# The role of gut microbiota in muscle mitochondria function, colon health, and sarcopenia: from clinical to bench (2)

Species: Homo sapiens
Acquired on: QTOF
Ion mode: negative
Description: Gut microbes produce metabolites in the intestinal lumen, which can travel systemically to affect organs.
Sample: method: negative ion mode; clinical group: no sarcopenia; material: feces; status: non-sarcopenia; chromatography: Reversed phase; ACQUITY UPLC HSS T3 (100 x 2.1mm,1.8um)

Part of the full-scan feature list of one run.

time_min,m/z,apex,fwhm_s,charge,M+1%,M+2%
6.35,955.968,5.0e2,399,-,-,-
6.35,501.252,4.9e2,3,-,-,-
6.36,568.101,6.1e2,5,-,-,-
6.36,110.984,3.4e2,4,-,-,-
6.37,524.339,4.1e2,2,-,-,-
6.37,455.263,3.1e2,11,-,-,-
6.38,173.013,4.1e2,39,-,-,-
6.38,78.959,3.3e2,4,-,-,-
6.39,241.144,3.6e2,4,-,-,-
6.39,256.822,4.7e2,12,-,-,-
6.39,603.250,4.5e2,2,-,-,-
6.39,493.314,4.0e2,27,-,-,-
6.39,209.908,3.5e2,4,-,-,-
6.41,288.620,7.5e2,11,2,49,-
6.41,463.268,5.0e2,5,-,-,-
6.41,411.183,4.4e2,7,-,-,-
6.41,528.263,4.0e2,6,-,-,-
6.41,143.072,3.2e2,9,-,-,-
6.43,569.209,4.0e2,4,-,-,-
6.43,145.864,3.4e2,8,-,-,-
6.44,572.184,4.8e2,3,-,-,-
6.44,587.285,3.7e2,6,-,-,-
6.44,556.217,9.3e2,6,-,-,-
6.45,269.249,3.2e2,8,-,-,-
6.46,211.000,3.1e2,15,-,-,-
6.47,143.072,3.5e2,4,-,-,-
6.48,153.868,4.4e2,7,-,-,-
6.48,270.974,3.1e2,3,-,-,-
6.49,636.233,5.9e2,3,-,-,-
6.49,187.133,4.4e2,6,-,-,-
6.49,439.269,2.5e2,5,-,-,-
6.49,416.197,1.1e3,4,1,32,-
6.49,418.212,1.1e3,4,1,33,-
6.49,454.189,4.9e2,4,-,-,-
6.50,329.232,1.0e3,4,-,-,-
6.50,222.831,4.5e2,19,-,-,-
6.50,481.208,3.9e2,3,-,-,-
6.50,155.865,3.6e2,7,-,-,-
6.50,257.174,3.1e2,10,-,-,-
6.50,479.192,2.8e2,3,-,-,-
6.52,415.214,5.4e2,4,-,-,-
6.53,981.016,3.1e2,9,-,-,-
6.53,491.207,3.1e2,4,-,-,-
6.54,263.628,7.1e2,3,-,-,-
6.54,166.866,3.6e2,8,-,-,-
6.54,554.202,3.5e2,4,-,-,-
6.54,114.935,3.2e2,3,-,-,-
6.54,528.261,6.4e2,5,-,-,-
6.55,217.850,3.8e2,21,-,-,-
6.56,227.129,4.3e2,3,-,-,-
6.56,418.323,3.3e2,7,-,-,-
6.57,550.319,5.2e2,3,-,-,-
6.57,218.005,3.3e2,2,-,-,-
6.58,411.184,8.5e2,4,-,-,-
6.58,419.274,5.7e2,3,-,-,-
6.58,377.256,5.0e2,2,-,-,-
6.58,418.262,4.0e2,4,-,-,-
6.59,529.212,8.8e2,3,-,-,-
6.59,401.301,8.0e2,3,-,-,-
6.59,327.217,6.8e2,3,-,-,-
6.59,404.275,5.7e2,3,-,-,-
6.59,592.207,5.7e2,2,-,-,-
6.59,420.241,5.3e2,4,-,-,-
6.59,620.221,4.5e2,3,-,-,-
6.60,443.255,4.3e2,2,-,-,-
6.60,470.271,3.5e2,2,-,-,-
6.61,467.300,1.1e3,4,-,-,-
6.61,509.309,3.0e2,9,-,-,-
6.61,483.294,2.7e2,5,-,-,-
6.62,484.199,4.7e2,2,-,-,-
6.63,448.223,8.2e2,4,-,-,-
6.63,446.208,6.5e2,5,-,-,-
6.63,397.204,4.7e2,6,-,-,-
6.63,509.201,4.0e2,5,-,-,-
6.63,158.939,3.8e2,3,-,-,-
6.63,329.232,3.6e2,10,-,-,-
6.63,499.915,3.0e2,2,-,-,-
6.63,326.014,2.6e2,4,-,-,-
6.64,470.257,6.3e2,3,-,-,-
6.64,393.276,5.7e2,38,-,-,-
6.64,143.072,3.1e2,8,-,-,-
6.64,256.822,3.7e2,3,-,-,-
6.64,449.290,3.6e2,4,-,-,-
6.64,495.330,3.6e2,21,-,-,-
6.64,364.938,3.6e2,16,-,-,-
6.66,570.238,1.0e3,3,1,37,-
6.67,202.153,8.0e2,31,-,-,-
6.67,389.268,6.1e2,4,-,-,-
6.68,589.233,8.3e2,3,-,-,-
6.68,569.207,4.0e2,4,-,-,-
6.69,556.217,9.9e2,5,1,26,-
6.69,224.028,6.2e2,3,-,-,-
6.69,909.573,6.2e2,2,-,-,-
6.69,572.183,5.2e2,5,-,-,-
6.69,240.060,5.1e2,3,-,-,-
6.69,255.159,4.5e2,18,-,-,-
6.70,470.274,1.2e3,3,-,-,-
6.70,879.526,6.5e2,2,-,-,-
6.70,493.293,3.5e2,22,-,-,-
6.70,591.188,3.2e2,3,-,-,-
6.71,298.145,7.4e2,3,-,-,-
6.71,343.129,3.3e2,3,-,-,-
6.72,376.187,4.2e2,5,-,-,-
6.73,567.298,3.6e2,5,-,-,-
6.73,243.160,3.0e2,3,-,-,-
6.74,194.956,3.2e2,11,-,-,-
6.74,189.861,3.0e2,3,-,-,-
6.75,589.233,1.1e3,3,1,36,-
6.75,634.218,3.5e2,6,-,-,-
6.75,634.888,3.3e2,3,-,-,-
6.76,454.203,5.4e2,3,-,-,-
6.76,571.223,5.4e2,3,-,-,-
6.76,199.902,3.6e2,5,-,-,-
6.76,256.822,3.4e2,3,-,-,-
6.77,145.865,4.6e2,32,-,-,-
6.77,511.325,3.9e2,6,-,-,-
6.77,182.930,2.8e2,5,-,-,-
6.77,166.865,2.4e2,4,-,-,-
6.78,591.204,1.0e3,3,1,43,-
6.78,515.267,6.7e2,5,1,41,-
6.78,211.000,2.8e2,9,-,-,-
6.78,143.991,2.7e2,6,-,-,-
6.78,218.005,2.7e2,5,-,-,-
6.78,243.790,2.7e2,7,-,-,-
6.79,555.227,6.3e2,3,-,-,-
6.79,498.288,5.4e2,6,-,-,-
6.79,537.217,4.9e2,2,-,-,-
6.79,397.258,2.9e2,3,-,-,-
6.79,389.267,2.8e2,3,-,-,-
6.80,245.895,1.1e3,12,-,-,-
6.80,59.015,1.0e3,67,-,-,-
6.80,224.826,3.9e2,17,-,-,-
6.81,417.321,1.0e3,38,-,-,-
6.81,258.819,3.2e2,9,-,-,-
6.83,197.905,9.6e2,25,-,-,-
6.83,256.821,3.1e2,2,-,-,-
6.83,499.915,2.8e2,3,-,-,-
6.83,217.851,2.8e2,2,-,-,-
6.84,511.272,6.0e2,4,-,-,-
6.86,387.969,5.8e2,2,-,-,-
6.86,389.967,5.5e2,2,-,-,-
6.87,489.281,9.7e2,5,-,-,-
6.87,506.310,4.9e2,2,-,-,-
6.88,465.238,1.2e3,5,1,32,-
6.88,503.266,7.4e2,4,-,-,-
6.88,369.173,6.9e2,5,-,-,-
6.88,571.217,5.5e2,4,-,-,-
6.88,480.277,5.3e2,4,-,-,-
6.88,491.300,3.8e2,6,-,-,-
6.88,609.435,3.2e2,3,-,-,-
6.88,441.240,1.2e3,3,1,36,-
6.88,527.228,8.9e2,4,-,-,-
6.88,520.326,7.4e2,3,-,-,-
6.88,505.248,6.9e2,3,-,-,-
6.88,427.261,5.1e2,5,-,-,-
6.88,534.141,5.1e2,4,-,-,-
6.88,589.186,5.0e2,4,-,-,-
6.88,451.305,4.7e2,4,-,-,-
6.88,768.860,3.9e2,8,-,-,-
6.88,115.921,3.7e2,4,-,-,-
6.88,568.242,3.5e2,3,-,-,-
6.88,554.121,2.8e2,3,-,-,-
6.89,532.143,9.9e2,4,-,-,-
6.89,507.204,7.9e2,2,-,-,-
6.89,572.115,7.8e2,4,-,-,-
6.89,521.271,7.5e2,3,-,-,-
6.89,916.506,5.2e2,3,-,-,-
6.89,481.279,4.1e2,8,-,-,-
6.89,483.294,4.1e2,12,-,-,-
6.89,555.238,3.7e2,3,-,-,-
6.90,467.234,5.3e2,4,-,-,-
6.90,899.492,4.7e2,3,-,-,-
6.90,493.314,3.3e2,6,-,-,-
6.90,529.867,2.8e2,13,-,-,-
6.91,420.241,3.9e2,3,-,-,-
6.91,565.268,3.5e2,3,-,-,-
6.91,490.284,3.2e2,3,-,-,-
6.92,335.185,8.0e2,4,-,-,-
6.92,554.203,7.7e2,5,-,-,-
6.92,544.199,3.0e2,4,-,-,-
6.93,479.300,1.3e3,5,1,26,-
6.93,290.176,6.1e2,2,-,-,-
6.93,634.888,3.3e2,9,-,-,-
6.93,437.255,3.2e2,3,-,-,-
6.94,491.207,7.0e2,6,-,-,-
6.94,189.861,3.1e2,5,-,-,-
6.95,548.182,1.2e3,3,1,36,-
6.95,485.186,7.6e2,3,-,-,-
6.95,203.832,3.3e2,5,-,-,-
6.96,448.305,6.3e2,3,-,-,-
6.96,173.013,3.3e2,8,-,-,-
6.97,243.791,3.7e2,11,-,-,-
6.97,465.319,3.7e2,2,-,-,-
6.97,475.234,3.7e2,2,-,-,-
6.97,220.845,3.2e2,6,-,-,-
6.97,364.939,3.1e2,2,-,-,-
6.98,223.840,4.6e2,7,-,-,-
6.99,143.108,8.7e2,4,-,-,-
6.99,285.206,5.2e2,6,-,-,-
6.99,493.293,3.7e2,6,-,-,-
